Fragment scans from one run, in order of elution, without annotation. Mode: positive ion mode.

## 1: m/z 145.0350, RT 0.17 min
126.956;2.5
122.019;100.0
121.966;13.7
120.023;2.1
104.009;2.3
102.970;3.1
97.008;7.5
84.960;24.1
62.930;2.7

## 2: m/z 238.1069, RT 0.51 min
238.105;100.0
220.096;12.3
192.087;9.3
176.070;9.0
150.054;8.1
146.060;8.5
138.091;13.9
138.055;41.0
120.080;9.9
109.076;8.0
102.091;6.9
101.107;8.0
101.059;43.3
84.081;27.2
72.081;24.6
70.065;12.7
58.065;36.5
55.055;37.6

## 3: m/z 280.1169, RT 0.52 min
280.119;52.4
262.107;56.2
244.096;9.4
235.109;13.0
234.112;52.0
216.102;14.6
198.091;14.0
176.070;34.8
156.081;13.9
143.118;11.1
132.081;20.6
131.057;19.9
130.065;16.3
120.081;45.9
101.060;9.1
91.054;13.4
84.081;100.0
70.065;4.7

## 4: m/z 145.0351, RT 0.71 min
122.019;100.0
121.966;12.3
103.054;8.4
97.007;5.5
86.096;2.0
84.960;18.9
72.081;2.4

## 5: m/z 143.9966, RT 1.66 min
122.019;46.9
121.966;6.2
120.023;37.0
117.070;2.4
102.970;17.1
102.013;2.5
97.008;12.7
84.960;100.0

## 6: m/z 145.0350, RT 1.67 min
122.019;100.0
121.966;13.8
102.970;3.0
97.007;6.8
84.960;21.5

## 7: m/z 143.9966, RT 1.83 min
122.019;51.9
121.966;7.5
120.980;2.9
120.023;40.6
102.970;19.2
102.013;2.8
97.007;12.2
84.960;100.0
78.997;2.0

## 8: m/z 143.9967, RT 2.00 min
122.019;62.0
121.966;14.7
120.981;2.9
120.965;2.5
120.023;44.6
102.970;19.8
102.013;5.9
97.007;14.1
84.960;100.0

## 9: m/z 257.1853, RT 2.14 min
257.185;100.0
140.068;39.6
88.891;3.9

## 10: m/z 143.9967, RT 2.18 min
122.019;66.3
121.966;19.7
120.981;6.3
120.023;56.1
102.970;16.7
102.013;3.1
97.007;17.4
84.960;100.0
78.997;2.8

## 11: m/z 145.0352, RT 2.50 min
122.019;100.0
121.966;23.3
97.008;9.3
84.960;16.3
62.929;5.1

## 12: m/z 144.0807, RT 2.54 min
144.081;50.7
122.019;100.0
121.966;30.8
120.981;2.4
120.023;18.6
117.070;6.3
104.009;5.1
103.955;3.0
102.970;12.8
102.013;2.4
97.008;10.4
84.960;88.7
78.997;2.1
62.929;5.1

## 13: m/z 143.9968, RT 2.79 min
122.019;74.9
121.966;22.8
120.980;3.4
120.023;68.0
117.070;3.3
102.970;14.4
102.013;6.3
97.008;22.2
84.960;100.0
78.997;8.0
62.929;2.6

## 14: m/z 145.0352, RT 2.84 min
122.019;100.0
121.966;29.8
117.070;3.4
103.955;3.8
97.007;4.5
84.960;10.3
62.929;6.3

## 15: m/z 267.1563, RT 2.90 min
267.156;100.0
249.147;11.5
222.111;7.9
190.090;6.1
157.061;7.2
120.080;7.5
63.083;4.5

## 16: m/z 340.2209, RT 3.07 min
340.220;100.0
310.208;9.3
265.086;8.6
247.926;7.7
155.089;7.3

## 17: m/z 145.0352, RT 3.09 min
122.019;100.0
121.966;35.4
117.070;3.6
104.009;3.3
103.956;4.8
97.008;7.5
84.960;12.0
78.997;2.2
62.929;6.7

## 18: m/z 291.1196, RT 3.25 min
291.118;100.0
273.110;3.3
254.763;2.6
126.091;3.5
106.858;2.6
87.000;2.2
55.055;1.9
51.945;2.3

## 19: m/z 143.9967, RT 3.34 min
128.062;2.7
122.019;96.6
121.966;46.8
120.981;2.9
120.023;67.2
103.955;7.3
102.970;13.6
102.013;4.0
97.007;21.7
84.960;100.0
79.018;3.8
78.997;2.9
71.952;2.2
62.929;6.7
60.987;3.0
60.958;3.6
56.965;2.7

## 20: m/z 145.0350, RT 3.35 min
122.019;100.0
121.966;35.4
103.955;4.0
97.007;7.9
84.960;11.3
62.929;4.7

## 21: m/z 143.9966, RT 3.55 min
122.019;100.0
121.966;57.7
120.965;2.4
120.023;68.0
117.070;4.0
104.009;2.2
103.956;6.9
102.970;15.1
102.013;6.5
97.007;22.3
88.023;2.8
84.960;94.0
79.018;14.3
78.997;7.4
62.930;7.8
60.987;2.6
60.958;6.2
56.965;6.1

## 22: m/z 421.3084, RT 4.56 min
421.303;100.0
175.148;6.9
173.131;6.4
133.102;8.2
119.085;11.7
81.070;8.2

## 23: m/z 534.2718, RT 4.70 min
466.253;12.5
465.250;100.0
461.960;6.8
447.242;44.8
429.229;26.5
50.993;5.2

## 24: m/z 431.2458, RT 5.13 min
413.266;100.0
395.220;15.4
255.114;12.7
236.749;15.6
147.117;19.0

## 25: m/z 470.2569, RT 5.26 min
448.243;7.4
447.241;100.0
433.321;5.7
429.230;40.0
269.040;5.3
155.893;5.2
142.946;5.4

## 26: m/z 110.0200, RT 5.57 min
96.009;9.1
90.948;2.2
88.004;2.8
87.004;100.0
86.006;3.5
77.999;13.6
72.937;3.4
69.045;2.2
67.054;3.6

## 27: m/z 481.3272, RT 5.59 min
481.329;100.0
449.251;4.6
300.827;4.3
286.783;4.4
185.197;4.5
184.074;20.2
54.016;3.5

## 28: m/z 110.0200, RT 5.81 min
96.009;10.3
88.004;2.6
87.004;100.0
81.070;2.2
77.999;13.9
72.937;4.5
69.045;2.5
67.054;7.1

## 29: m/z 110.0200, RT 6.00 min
96.009;7.3
87.004;100.0
77.999;10.3
72.937;3.3
67.054;8.1

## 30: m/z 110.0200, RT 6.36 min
96.009;8.3
90.948;2.8
88.004;2.2
87.004;100.0
86.006;2.1
81.070;3.2
77.999;15.1
72.937;3.3
69.045;3.0
67.054;10.4

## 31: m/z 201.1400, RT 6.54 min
201.139;100.0
183.892;3.7
145.101;5.3
79.082;3.9
63.956;4.2
55.034;3.0

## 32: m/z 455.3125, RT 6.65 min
455.313;100.0
386.273;6.6
302.197;5.8
173.101;4.7
155.011;22.2
87.002;5.0
76.028;5.0

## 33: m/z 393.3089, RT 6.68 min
393.307;100.0
352.283;16.6
154.108;7.3
115.065;6.6

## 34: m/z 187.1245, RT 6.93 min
187.123;100.0
122.964;7.9
88.021;38.7
83.086;6.9

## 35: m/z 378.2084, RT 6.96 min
355.193;31.1
338.187;8.4
337.182;100.0
335.165;35.9
145.121;5.5

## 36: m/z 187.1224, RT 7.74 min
187.122;100.0
167.127;3.3
124.852;2.7
122.964;10.5
88.021;23.7
83.086;2.3
79.092;2.3

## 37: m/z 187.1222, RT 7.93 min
187.123;100.0
145.980;3.6
122.965;10.5
116.851;2.7
88.022;20.7
83.086;3.8
82.995;2.2

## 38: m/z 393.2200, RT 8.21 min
347.188;23.2
329.177;100.0
327.162;21.1
311.166;29.5
309.151;32.6
307.135;8.3

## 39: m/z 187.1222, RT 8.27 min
187.122;100.0
145.075;1.7
122.964;8.9
88.021;13.3
83.085;3.7

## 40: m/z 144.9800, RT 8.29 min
144.982;4.9
121.966;100.0
103.955;11.7
62.929;18.3

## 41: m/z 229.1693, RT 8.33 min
229.169;100.0
207.959;3.3

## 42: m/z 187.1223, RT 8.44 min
187.122;100.0
145.980;2.8
122.964;13.2
107.910;1.7
88.021;13.7

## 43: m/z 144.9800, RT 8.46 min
144.982;3.9
121.966;100.0
103.955;13.5
62.929;20.1

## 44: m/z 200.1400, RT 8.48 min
200.143;100.0
186.114;4.7
171.001;2.7
135.970;17.6
130.104;3.3
121.979;2.5
117.959;42.9
100.075;10.3
90.976;2.7
74.097;29.8

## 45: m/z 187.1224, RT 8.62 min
187.122;100.0
171.104;1.7
145.980;1.8
122.964;8.5
114.838;1.2
88.022;12.1
83.085;2.0

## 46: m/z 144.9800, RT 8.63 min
144.982;4.1
121.966;100.0
103.955;13.2
62.929;19.1

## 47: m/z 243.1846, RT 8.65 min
243.185;100.0
184.889;27.0
173.814;6.3
170.961;6.9
133.093;5.9
55.938;4.8

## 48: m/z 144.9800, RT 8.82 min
144.982;4.0
121.966;100.0
103.955;13.2
62.929;18.9

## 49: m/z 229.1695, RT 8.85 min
229.169;100.0
133.039;1.9

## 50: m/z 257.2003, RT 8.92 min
257.201;100.0
173.989;10.6
151.941;5.3
107.136;6.5
87.977;12.6

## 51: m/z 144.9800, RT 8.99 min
144.982;4.1
121.966;100.0
103.955;13.3
62.929;19.6

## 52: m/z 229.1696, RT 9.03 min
229.170;100.0
185.109;1.6

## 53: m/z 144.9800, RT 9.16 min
144.982;3.5
121.966;100.0
120.965;2.5
103.956;11.5
62.929;18.8

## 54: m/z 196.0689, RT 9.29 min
173.001;5.9
154.990;3.2
149.984;2.7
148.977;7.4
137.032;2.4
131.974;49.5
130.966;2.3
113.964;100.0
90.948;6.9
72.937;19.9

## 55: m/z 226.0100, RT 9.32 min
91.055;100.0
58.956;45.3

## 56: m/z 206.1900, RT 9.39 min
206.190;85.1
184.002;9.1
165.991;3.1
165.113;4.3
162.128;2.9
156.990;3.2
148.112;2.6
133.974;22.1
116.053;5.6
115.964;100.0
113.963;4.6
84.940;2.3

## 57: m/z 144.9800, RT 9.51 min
144.982;3.6
121.966;100.0
103.955;14.9
62.929;19.3

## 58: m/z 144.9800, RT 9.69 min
144.982;5.6
121.966;100.0
120.965;4.1
103.955;15.1
62.929;19.9

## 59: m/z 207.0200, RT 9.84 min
184.001;7.1
165.990;3.8
133.974;22.8
116.972;2.3
115.964;100.0

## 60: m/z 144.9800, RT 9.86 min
144.982;4.3
121.966;100.0
103.955;12.6
62.929;18.0

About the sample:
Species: Rattus norvegicus
Instrument: Q Exactive
Setting: site MI
Material: cecum
Extract: 50% MeOH
Method: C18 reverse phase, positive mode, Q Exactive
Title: CMI - SEED - Cecum Metabolomics
Keywords: rat, cecum, SEED, CMI
Accession: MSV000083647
